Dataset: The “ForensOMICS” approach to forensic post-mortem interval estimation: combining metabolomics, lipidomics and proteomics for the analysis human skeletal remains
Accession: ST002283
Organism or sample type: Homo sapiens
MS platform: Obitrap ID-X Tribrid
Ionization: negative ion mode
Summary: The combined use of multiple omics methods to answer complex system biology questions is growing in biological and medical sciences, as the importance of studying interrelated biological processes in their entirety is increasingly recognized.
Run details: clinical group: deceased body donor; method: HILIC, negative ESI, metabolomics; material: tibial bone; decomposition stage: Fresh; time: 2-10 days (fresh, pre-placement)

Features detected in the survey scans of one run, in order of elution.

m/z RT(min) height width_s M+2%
368.081 1.44 2.2e5 11 -
416.282 1.45 2.2e5 8 -
625.448 1.45 4.7e4 6 -
763.573 1.45 4.4e4 5 -
641.374 1.45 4.3e4 8 -
730.436 1.46 5.2e4 7 -
600.373 1.46 4.8e4 5 -
569.334 1.47 1.3e5 6 20
421.278 1.47 6.3e4 7 -
527.288 1.47 5.8e4 7 -
405.266 1.48 2.5e5 8 -
616.350 1.48 2.3e5 7 18
421.297 1.48 1.5e5 8 -
493.358 1.48 1.1e5 8 -
405.302 1.48 9.9e4 7 -
511.174 1.48 9.0e4 7 -
380.271 1.48 6.8e4 9 -
403.287 1.49 2.2e5 7 -
691.534 1.49 1.6e5 6 -
420.321 1.49 5.7e4 7 -
487.305 1.53 1.2e5 9 -
489.266 1.53 5.5e4 3 -
798.424 1.54 5.3e4 8 -
604.184 1.54 5.0e4 6 -
982.463 1.54 4.5e4 4 -
473.253 1.56 2.4e5 7 -
1083.498 1.56 5.1e4 2 -
925.442 1.57 7.1e4 4 -
981.460 1.57 7.0e4 4 -
355.111 1.57 5.5e4 3 -
1039.477 1.57 5.5e4 6 -
1060.984 1.57 5.4e4 5 -
966.459 1.57 5.1e4 4 -
977.451 1.57 5.1e4 2 -
999.963 1.57 4.4e4 3 -
882.419 1.57 4.4e4 4 -
1053.495 1.57 4.2e4 2 -
465.075 1.57 4.2e4 6 -
386.968 1.58 1.6e5 5 -
447.256 1.58 1.5e5 9 -
